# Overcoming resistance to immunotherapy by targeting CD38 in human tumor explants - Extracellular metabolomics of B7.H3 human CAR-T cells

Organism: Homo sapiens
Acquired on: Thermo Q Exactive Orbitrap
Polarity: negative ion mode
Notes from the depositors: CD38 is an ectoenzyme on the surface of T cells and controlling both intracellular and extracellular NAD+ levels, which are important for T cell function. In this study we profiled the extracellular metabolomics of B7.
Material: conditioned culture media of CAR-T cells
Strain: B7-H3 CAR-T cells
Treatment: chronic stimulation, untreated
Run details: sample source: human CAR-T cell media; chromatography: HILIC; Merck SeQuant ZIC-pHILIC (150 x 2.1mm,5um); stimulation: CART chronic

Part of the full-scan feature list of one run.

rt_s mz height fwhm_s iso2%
457 354.083 2.6e5 12 -
458 168.078 2.3e6 13 -
458 531.115 1.5e6 14 -
458 293.175 1.4e6 77 -
458 264.077 1.4e6 8 -
458 189.090 9.5e5 9 -
458 287.051 8.8e5 18 -
458 153.019 6.3e5 17 -
458 181.063 5.7e5 13 -
458 189.076 4.5e5 12 -
458 530.119 4.4e5 14 -
458 291.072 4.1e5 15 -
458 339.110 3.9e5 10 -
458 379.122 3.7e5 21 -
458 159.030 3.3e5 14 -
458 487.091 3.3e5 15 -
458 123.902 3.1e5 43 -
458 464.118 2.8e5 9 -
459 208.993 2.0e6 10 -
459 91.040 1.9e6 74 -
459 495.137 1.0e6 21 -
459 595.097 7.6e5 17 -
459 476.104 4.5e5 10 -
459 258.920 3.5e5 28 -
459 364.947 3.4e5 13 -
459 409.062 3.0e5 15 -
459 134.061 2.7e5 28 -
461 286.970 1.8e6 12 -
461 233.047 1.5e6 9 -
461 304.980 9.3e5 9 -
461 207.996 5.7e5 9 -
461 285.974 5.5e5 12 -
461 249.043 3.7e5 16 -
461 232.050 3.3e5 7 -
461 456.131 3.2e5 6 -
462 374.078 1.1e6 10 -
462 170.046 8.7e5 17 -
462 178.051 3.6e5 17 -
462 345.083 3.2e5 18 -
462 447.858 2.9e5 21 -
462 263.058 2.8e5 18 -
463 218.035 1.3e6 8 -
463 393.092 7.4e5 9 -
463 278.068 6.2e5 9 -
463 203.036 5.6e5 24 -
463 212.023 3.1e5 17 -
464 142.014 1.2e6 30 -
464 305.032 7.7e5 16 -
464 406.062 7.5e5 14 -
464 88.040 6.3e5 15 -
464 328.048 4.6e5 10 -
464 533.161 4.5e5 14 -
464 352.088 4.3e5 31 -
464 429.078 2.8e5 9 -
465 304.048 1.7e6 14 -
465 460.090 5.4e5 10 -
465 303.051 5.4e5 15 -
465 227.103 3.2e5 41 -
465 245.114 3.1e5 25 -
466 405.081 5.8e5 30 -
466 294.009 5.2e5 13 -
468 364.001 6.3e5 12 -
468 371.986 4.4e5 13 -
468 224.002 4.1e5 10 -
468 364.052 3.9e5 23 -
469 196.061 3.4e5 21 -
469 153.019 2.9e5 40 -
470 300.039 1.4e6 52 -
470 425.057 3.4e5 12 -
470 127.040 2.6e5 24 -
471 131.018 8.5e5 9 -
471 360.011 6.5e5 28 -
471 476.869 6.0e5 22 -
471 402.085 5.0e5 12 -
471 530.167 3.5e5 12 -
471 396.046 2.9e5 12 -
471 330.046 2.9e5 16 -
471 234.033 2.7e5 13 -
472 71.014 2.2e6 7 -
472 170.996 1.9e6 15 -
472 397.042 5.2e5 14 -
472 200.986 4.4e5 13 -
472 387.056 3.8e5 33 -
472 283.068 3.6e5 29 -
472 404.136 3.1e5 20 -
473 361.007 2.7e6 29 -
473 187.024 1.8e6 20 -
473 448.114 1.5e6 16 -
473 549.055 1.0e6 24 -
473 573.075 8.0e5 15 -
473 227.078 7.3e5 13 -
473 548.058 5.9e5 22 -
473 397.115 5.7e5 14 -
473 571.075 4.5e5 23 -
473 222.098 3.8e5 14 -
473 362.089 3.7e5 11 -
473 306.087 2.6e5 17 -
474 421.079 1.9e6 13 -
474 380.072 1.1e6 23 -
474 480.119 5.9e5 10 -
